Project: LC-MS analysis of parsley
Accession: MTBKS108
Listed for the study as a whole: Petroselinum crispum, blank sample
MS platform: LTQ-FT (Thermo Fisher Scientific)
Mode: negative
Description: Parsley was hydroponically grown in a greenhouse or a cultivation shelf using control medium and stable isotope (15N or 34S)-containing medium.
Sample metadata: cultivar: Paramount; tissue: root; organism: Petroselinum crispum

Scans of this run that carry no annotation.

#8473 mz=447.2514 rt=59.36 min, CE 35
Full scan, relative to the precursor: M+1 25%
mass	INTENSITY
279.2552	1.000

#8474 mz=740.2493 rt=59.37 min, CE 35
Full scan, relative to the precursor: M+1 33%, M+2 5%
mass	INTENSITY
308.2149	0.243
414.3343	0.124
520.4022	0.177
521.1922	0.557
564.1765	0.286
565.2513	0.759
567.3058	0.118
623.4992	0.180
679.3868	0.373
693.4796	0.135
696.9017	0.561
697.5240	0.203
704.9739	0.267
723.1942	1.000

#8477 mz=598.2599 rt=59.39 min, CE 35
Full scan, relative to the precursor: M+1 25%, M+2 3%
mass	INTENSITY
179.0337	0.109
210.1879	0.051
254.1547	0.326
272.0590	0.770
293.2510	0.066
308.1403	0.228
325.3115	0.244
437.3381	0.070
548.2189	0.132
566.2734	1.000
580.1774	0.077

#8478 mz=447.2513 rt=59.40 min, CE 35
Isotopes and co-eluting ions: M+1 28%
mass	INTENSITY
279.2555	1.000

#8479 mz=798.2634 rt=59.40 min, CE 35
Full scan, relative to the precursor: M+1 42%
mass	INTENSITY
377.1923	0.238
452.0939	0.360
470.1608	0.210
486.2102	0.171
488.1879	0.387
506.2135	0.496
540.2387	0.267
718.2350	0.185
736.3800	0.239
753.4000	0.190
754.4117	0.574
762.3896	0.253
779.4877	0.446
780.2739	1.000

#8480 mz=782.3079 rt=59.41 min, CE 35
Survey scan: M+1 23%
mass	INTENSITY
359.2499	0.045
470.2910	0.045
488.2999	0.060
506.2869	0.077
524.2188	1.000
738.4926	0.048

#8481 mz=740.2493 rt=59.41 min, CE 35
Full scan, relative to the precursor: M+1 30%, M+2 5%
mass	INTENSITY
308.0641	0.332
309.1366	0.196
414.3831	0.179
521.3171	0.302
564.0515	0.207
565.2096	0.799
623.3562	0.302
678.9008	0.256
679.5859	0.167
697.2739	0.622
704.8314	0.309
705.4419	0.278
722.5715	0.272
723.3961	1.000

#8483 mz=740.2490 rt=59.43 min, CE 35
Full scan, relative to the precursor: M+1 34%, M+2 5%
mass	INTENSITY
272.1250	0.104
308.2312	0.300
309.2411	0.134
413.0974	0.096
521.3725	0.297
564.0779	0.181
565.1388	0.715
623.4272	0.150
661.2458	0.171
679.3063	0.111
681.1980	0.188
697.2319	0.427
705.2047	0.500
723.1678	1.000

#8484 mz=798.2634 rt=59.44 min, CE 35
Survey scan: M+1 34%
mass	INTENSITY
377.3006	0.107
390.2053	0.146
452.2999	0.185
470.2576	0.145
488.1927	0.143
504.2107	0.165
506.3409	0.398
522.2910	0.082
718.3129	0.103
736.2548	0.112
753.3777	0.095
754.3772	0.422
762.2541	0.087
780.2054	1.000

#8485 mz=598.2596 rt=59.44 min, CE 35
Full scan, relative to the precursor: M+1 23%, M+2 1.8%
mass	INTENSITY
179.0883	0.105
203.1866	0.129
254.1515	0.612
255.0100	0.121
272.0825	1.000
273.1182	0.236
308.2018	0.406
325.4055	0.166
326.2079	0.114
541.3889	0.109
555.2524	0.180
563.2314	0.393
566.2244	0.917
567.3336	0.860

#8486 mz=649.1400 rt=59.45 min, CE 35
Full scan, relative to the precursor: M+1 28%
mass	INTENSITY
210.0388	0.045
254.0037	0.109
272.1653	0.700
273.2057	0.061
519.4171	0.071
584.0073	0.059
603.3987	0.129
605.3000	1.000
613.3765	0.077
631.0347	0.132

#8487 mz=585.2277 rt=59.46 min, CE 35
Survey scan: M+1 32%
mass	INTENSITY
225.0826	0.203
253.1034	1.000
271.1616	0.226
309.1836	0.047
541.4839	0.041
567.2136	0.118
